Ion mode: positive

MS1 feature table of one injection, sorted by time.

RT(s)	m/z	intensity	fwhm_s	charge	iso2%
957	821.569	1.1e1	6	-	-
957	114.015	9.1e0	7	-	-
958	526.532	4.1e1	14	-	-
958	338.345	2.7e1	6	-	-
958	659.625	2.0e1	7	-	-
958	523.495	1.5e1	5	-	-
958	650.658	4.7e1	20	-	-
958	540.555	4.4e1	8	-	-
958	660.644	4.1e1	26	-	-
958	674.671	3.5e1	12	-	-
958	560.516	3.4e1	13	-	-
958	273.170	2.6e1	5	-	-
958	494.471	2.5e1	8	-	-
958	656.627	2.4e1	7	-	-
958	285.304	2.1e1	5	-	-
958	482.477	1.9e1	7	-	-
958	494.811	1.3e1	6	-	-
958	163.989	1.2e1	4	-	-
959	602.572	4.7e1	7	-	-
959	619.597	3.0e1	8	-	-
959	496.483	3.0e1	9	-	-
959	666.696	2.7e1	4	-	-
959	537.522	2.3e1	6	-	-
959	673.662	1.7e1	8	-	-
959	140.959	1.4e1	7	-	-
959	304.896	1.3e1	3	-	-
959	146.983	3.8e1	14	-	-
959	591.571	3.1e1	31	-	-
959	676.662	2.6e1	2	-	-
959	570.594	2.3e1	7	-	-
959	103.956	2.0e1	8	-	-
959	597.622	2.0e1	4	-	-
959	500.524	1.4e1	9	-	-
959	115.962	1.3e1	4	-	-
959	112.083	1.2e1	4	-	-
960	555.568	2.5e1	8	-	-
960	471.338	2.1e1	7	-	-
960	558.509	1.7e1	3	-	-
960	492.449	1.5e1	8	-	-
960	634.637	4.6e1	6	-	-
960	140.996	4.0e1	17	-	-
960	630.592	3.5e1	5	-	-
960	113.963	3.2e1	4	-	-
960	494.475	2.4e1	4	-	-
960	651.667	2.0e1	9	-	-
960	640.571	1.6e1	7	-	-
960	457.288	1.1e1	5	-	-
961	413.268	3.0e1	9	-	-
961	569.579	2.9e1	9	-	-
961	577.562	2.5e1	3	-	-
961	690.695	2.4e1	6	-	-
961	589.551	2.4e1	12	-	-
961	712.666	1.8e1	3	-	-
961	393.305	1.4e1	4	-	-
961	186.153	1.2e1	6	-	-
961	353.277	1.2e1	7	-	-
961	124.089	1.0e1	8	-	-
961	591.581	3.2e1	4	-	-
961	498.503	3.1e1	9	-	-
961	678.684	2.9e1	5	-	-
961	565.562	2.7e1	4	-	-
961	556.574	2.7e1	20	-	-
961	541.554	2.5e1	4	-	-
961	506.464	2.1e1	6	-	-
961	515.356	1.6e1	9	-	-
961	170.099	1.4e1	6	-	-
962	596.610	4.7e1	13	-	-
962	243.885	3.1e1	5	-	-
962	482.460	2.7e1	5	-	-
962	642.602	2.6e1	6	-	-
962	611.635	2.3e1	6	-	-
962	572.526	2.3e1	8	-	-
962	510.502	3.9e1	10	-	-
962	593.587	3.8e1	24	-	-
962	532.485	2.6e1	15	-	-
962	535.496	2.3e1	9	-	-
962	657.601	1.2e1	5	-	-
963	583.597	3.5e1	9	-	-
963	628.587	3.4e1	14	-	-
963	539.542	3.2e1	10	-	-
963	702.694	2.2e1	8	-	-
963	215.127	2.2e1	4	-	-
963	383.274	1.9e1	4	-	-
963	716.709	1.6e1	4	-	-
963	149.937	9.1e0	4	-	-
963	355.273	9.1e0	5	-	-
964	507.278	1.9e1	5	-	-
964	549.521	1.9e1	5	-	-
964	704.718	1.9e1	4	-	-
964	645.613	1.8e1	3	-	-
964	927.230	1.4e1	8	-	-
964	490.440	1.4e1	7	-	-
964	470.476	1.4e1	7	-	-
964	499.513	1.0e1	4	-	-
964	644.619	3.8e1	19	-	-
964	658.630	3.3e1	17	-	-
964	605.583	2.8e1	3	-	-
964	484.489	1.9e1	12	-	-
964	665.688	1.3e1	5	-	-
964	494.822	1.1e1	4	-	-
965	588.556	4.7e1	12	-	-
965	619.607	3.9e1	7	-	-
965	565.550	3.1e1	6	-	-
965	675.663	2.3e1	5	-	-
965	600.550	2.2e1	5	-	-
965	265.963	2.0e1	4	-	-
965	639.674	1.9e1	4	-	-
965	486.502	1.8e1	4	-	-
965	105.957	1.5e1	11	-	-
965	183.977	1.1e1	5	-	-
965	548.525	4.7e1	6	-	-
965	508.485	3.2e1	20	-	-
965	569.585	2.7e1	6	-	-
965	597.625	2.3e1	2	-	-
965	541.549	2.2e1	9	-	-
965	679.696	1.8e1	4	-	-
966	574.527	4.0e1	4	-	-
966	522.504	3.6e1	17	-	-
966	215.131	2.4e1	3	-	-
966	643.600	2.0e1	7	-	-
966	610.618	4.5e1	6	-	-
966	581.585	3.9e1	12	-	-
966	682.635	2.2e1	5	-	-
966	243.888	2.1e1	6	-	-
966	700.677	2.0e1	3	-	-
966	704.700	1.7e1	3	-	-
966	601.555	1.5e1	6	-	-
966	163.989	1.3e1	5	-	-
966	157.088	1.1e1	3	-	-
967	635.640	2.0e1	7	-	-
967	100.011	1.8e1	7	-	-
967	575.538	1.7e1	6	-	-
967	514.532	1.6e1	5	-	-
967	680.704	1.6e1	6	-	-
967	567.343	1.3e1	5	-	-
967	596.607	4.4e1	12	-	-
967	692.712	2.1e1	10	-	-
967	113.968	1.8e1	3	-	-
967	703.706	1.4e1	9	-	-
968	656.615	2.3e1	7	-	-
968	665.669	2.0e1	5	-	-
968	927.243	1.7e1	7	-	-
968	140.963	1.7e1	3	-	-
968	136.021	1.3e1	11	-	-
968	483.461	9.1e0	6	-	-
968	646.625	4.3e1	7	-	-
968	637.650	3.4e1	5	-	-
968	186.979	2.8e1	9	-	-
968	158.964	2.8e1	11	-	-
968	498.511	2.3e1	3	-	-
968	563.535	2.3e1	4	-	-
968	639.658	2.3e1	4	-	-
968	617.580	2.2e1	4	-	-
968	471.333	2.1e1	8	-	-
968	625.653	2.0e1	8	-	-
968	603.418	1.3e1	4	-	-
968	732.749	1.1e1	7	-	-
969	577.553	3.2e1	8	-	-
969	637.664	2.1e1	7	-	-
969	518.476	1.9e1	9	-	-
969	480.439	1.7e1	3	-	-
969	527.542	1.7e1	7	-	-
969	142.990	1.6e1	5	-	-
969	554.434	1.2e1	5	-	-
969	355.270	1.2e1	3	-	-
969	629.597	1.2e1	5	-	-
969	245.881	1.0e1	4	-	-
969	638.663	3.9e1	7	-	-
969	548.516	3.6e1	5	-	-
969	145.958	2.5e1	9	-	-
969	555.567	2.4e1	10	-	-
969	670.630	2.3e1	7	-	-
969	301.140	2.1e1	7	-	-
969	730.704	1.1e1	7	-	-
969	559.374	1.1e1	6	-	-
969	115.963	9.1e0	6	-	-
970	510.502	4.3e1	7	-	-
970	574.535	3.6e1	9	-	-
970	512.518	3.2e1	14	-	-
970	383.291	1.6e1	7	-	-
970	337.331	1.5e1	4	-	-
970	147.942	1.1e1	4	-	-
970	391.285	1.0e1	5	-	-
970	630.588	4.7e1	4	-	-
970	662.658	4.3e1	10	1	-
970	651.664	2.6e1	10	-	-
970	549.521	2.2e1	3	-	-
970	677.673	1.7e1	3	-	-
970	740.716	1.4e1	3	-	-
970	705.709	1.3e1	4	-	-
970	456.454	1.1e1	5	-	-
971	676.678	3.1e1	9	-	-
971	605.581	3.1e1	8	-	-
971	623.636	2.8e1	4	-	-
971	229.139	2.5e1	7	-	-
971	633.630	2.3e1	5	-	-
971	626.652	2.2e1	8	-	-
971	928.262	1.5e1	3	-	-
971	660.644	3.9e1	11	-	-
971	536.524	3.6e1	4	-	-
971	572.522	2.2e1	5	-	-
971	617.431	1.2e1	4	-	-
972	609.611	3.5e1	11	-	-
972	565.557	3.1e1	8	-	-
972	525.524	2.4e1	5	-	-
972	535.508	2.1e1	5	-	-
972	243.883	1.7e1	5	-	-
972	708.732	1.1e1	5	-	-
972	595.598	3.9e1	20	-	-
972	581.577	2.8e1	4	-	-
972	496.488	2.7e1	4	-	-
972	182.190	2.3e1	3	-	-
972	528.545	1.7e1	7	-	-
972	682.627	1.4e1	4	-	-
972	284.296	1.4e1	7	-	-
972	601.544	1.1e1	5	-	-
972	687.658	1.1e1	8	-	-
972	331.201	9.1e0	6	-	-
973	664.666	3.5e1	6	-	-
973	553.558	2.9e1	13	-	-
973	614.555	2.9e1	4	-	-
973	102.129	2.8e1	6	-	-
973	656.613	2.8e1	4	-	-
973	674.665	2.8e1	5	-	-
973	338.342	2.6e1	7	-	-
973	498.507	2.4e1	11	-	-
973	665.691	1.9e1	6	-	-
973	516.460	9.1e0	8	-	-
973	621.619	3.1e1	7	-	-
973	265.966	2.6e1	8	-	-
973	690.702	2.4e1	13	-	-
973	714.692	1.6e1	5	-	-
973	140.964	1.4e1	5	-	-
973	466.435	1.2e1	4	-	-
973	304.899	1.0e1	5	-	-
974	485.361	1.5e1	10	-	-
974	679.701	1.4e1	5	-	-
974	105.953	1.1e1	4	-	-
974	526.536	4.5e1	5	-	-
974	650.669	3.7e1	7	-	-
974	226.953	3.3e1	11	-	-
974	647.634	2.2e1	8	-	-
974	577.559	2.1e1	4	-	-
974	573.401	1.6e1	8	-	-
974	442.315	1.3e1	11	-	-
975	642.595	2.6e1	11	-	-
975	494.466	2.0e1	8	-	-
975	570.608	1.5e1	3	-	-
975	632.620	4.6e1	4	-	-
975	644.621	3.4e1	11	-	-
975	619.606	3.1e1	9	-	-
975	674.656	2.7e1	14	-	-
975	471.340	2.4e1	6	-	-
976	535.496	2.2e1	9	-	-
976	561.517	1.7e1	5	-	-
976	647.435	1.4e1	6	-	-
976	700.685	1.3e1	4	-	-
976	105.953	1.1e1	4	-	-
976	687.658	1.1e1	8	-	-
976	478.435	1.1e1	5	-	-
976	616.583	4.4e1	20	-	-
976	624.644	3.7e1	7	1	-
976	103.958	2.7e1	38	-	-
976	532.493	2.2e1	6	-	-
976	506.482	1.8e1	5	-	-
976	505.456	1.5e1	9	-	-
976	732.731	1.2e1	4	-	-
976	545.472	1.2e1	4	-	-
977	646.632	3.9e1	12	-	-
977	229.142	3.4e1	8	-	-
977	143.959	2.9e1	14	-	-
977	338.347	2.6e1	3	-	-
977	482.472	2.3e1	12	-	-
977	556.581	2.2e1	5	-	-
977	383.280	1.4e1	5	-	-
977	419.321	1.3e1	4	-	-
977	487.378	1.3e1	9	-	-
977	504.447	1.1e1	5	-	-
977	139.992	4.1e1	4	-	-
977	560.523	3.3e1	17	-	-
977	686.656	2.9e1	5	-	-
977	583.599	2.8e1	10	-	-
977	186.979	2.6e1	7	-	-
977	635.640	2.6e1	9	-	-
977	140.998	2.5e1	14	-	-
977	520.496	2.2e1	5	-	-
977	675.667	1.6e1	5	-	-
977	641.600	1.1e1	4	-	-
978	600.547	2.8e1	5	-	-
978	628.575	2.3e1	10	-	-
978	688.679	2.2e1	3	-	-
978	511.504	1.3e1	5	-	-
978	707.504	9.1e0	5	-	-
978	630.602	4.1e1	9	-	-
978	510.507	3.2e1	9	-	-
978	539.533	2.3e1	6	-	-
978	558.497	1.5e1	4	-	-
978	728.700	1.4e1	5	-	-
979	146.983	3.8e1	12	-	-
979	637.654	2.6e1	6	-	-
979	542.573	2.1e1	3	-	-
979	229.139	2.0e1	5	-	-
979	640.592	2.0e1	4	-	-
979	145.959	1.8e1	5	-	-
979	523.506	1.7e1	5	-	-
979	572.516	1.7e1	4	-	-
979	301.150	1.6e1	7	-	-
979	147.932	1.1e1	8	-	-
979	497.497	1.1e1	7	-	-
979	611.191	4.3e1	3	-	-
979	546.503	2.3e1	4	-	-
979	663.671	2.2e1	11	-	-
979	645.616	2.1e1	9	-	-
979	485.352	2.0e1	4	-	-
979	653.684	1.7e1	3	-	-
979	113.965	1.3e1	10	-	-
979	756.744	9.7e0	4	-	-
980	540.551	3.7e1	22	-	-
980	603.566	3.0e1	7	-	-
980	532.485	2.6e1	5	-	-
980	186.150	2.6e1	3	-	-
980	508.482	2.4e1	10	-	-
980	633.617	2.0e1	5	-	-
980	531.379	1.7e1	3	-	-
980	304.968	1.6e1	3	-	-
980	257.134	1.2e1	6	-	-
980	355.285	1.0e1	4	-	-
980	158.965	3.2e1	3	-	-
980	638.648	3.1e1	10	-	-
980	565.554	2.7e1	3	-	-
980	556.574	2.5e1	11	-	-
980	605.581	2.2e1	3	-	-
980	547.515	2.0e1	6	-	-
980	535.507	1.6e1	8	-	-
980	124.085	1.3e1	4	-	-
980	714.693	1.2e1	2	-	-
981	273.173	3.6e1	4	-	-
981	588.556	3.2e1	13	-	-
981	182.191	2.7e1	14	-	-
981	102.075	2.0e1	3	-	-
981	170.097	1.8e1	13	-	-
981	692.689	1.7e1	6	-	-
981	523.495	1.3e1	3	-	-
981	284.907	1.1e1	6	-	-
981	602.564	4.6e1	12	-	-
981	441.307	3.2e1	7	-	-
981	664.675	3.1e1	8	-	-
981	567.563	2.9e1	5	-	-
981	623.636	2.2e1	6	-	-
981	494.469	1.8e1	4	-	-
981	112.084	1.0e1	5	-	-
982	554.567	4.3e1	28	-	-
982	610.631	3.6e1	9	-	-
982	650.661	3.2e1	10	-	-
982	223.989	2.7e1	4	-	-
982	555.570	2.5e1	5	-	-
982	589.547	2.4e1	9	-	-
982	625.663	1.6e1	5	-	-
982	570.472	1.4e1	4	-	-
982	504.453	1.3e1	4	-	-
982	595.608	2.9e1	3	-	-
982	338.347	2.4e1	5	-	-
982	102.125	2.2e1	3	-	-
982	149.024	1.2e1	3	-	-
982	483.481	9.0e0	5	-	-
983	536.516	4.2e1	4	-	-
983	526.542	3.2e1	5	-	-
983	660.651	3.2e1	6	1	-
983	553.557	2.9e1	4	-	-
983	129.988	2.7e1	14	-	-
983	506.468	2.0e1	10	-	-
983	575.530	1.3e1	4	-	-
983	657.613	1.2e1	3	-	-
983	548.519	4.1e1	27	-	-
983	607.593	3.7e1	4	-	-
983	630.608	3.7e1	5	-	-
983	560.517	2.8e1	14	-	-
984	625.206	3.6e1	7	-	-
984	640.220	2.3e1	7	-	-
984	686.662	2.2e1	16	-	-
984	140.993	1.8e1	5	-	-
984	495.460	1.3e1	5	-	-
984	243.122	1.1e1	5	-	-
984	638.218	3.9e1	10	-	-
984	100.507	2.9e1	7	-	-
984	591.562	2.3e1	8	-	-
984	600.559	2.1e1	4	-	-
984	105.957	1.3e1	20	-	-
985	565.559	2.8e1	8	-	-
985	512.520	2.5e1	4	-	-
985	102.130	2.4e1	9	-	-
985	158.962	2.1e1	5	-	-
985	626.667	1.8e1	7	-	-
985	501.395	1.3e1	4	-	-
985	613.177	4.3e1	5	-	-
985	652.674	2.8e1	8	-	-
985	520.487	2.7e1	7	-	-
985	658.631	2.7e1	18	-	-
985	605.589	2.3e1	4	-	-
985	427.300	2.1e1	6	-	-
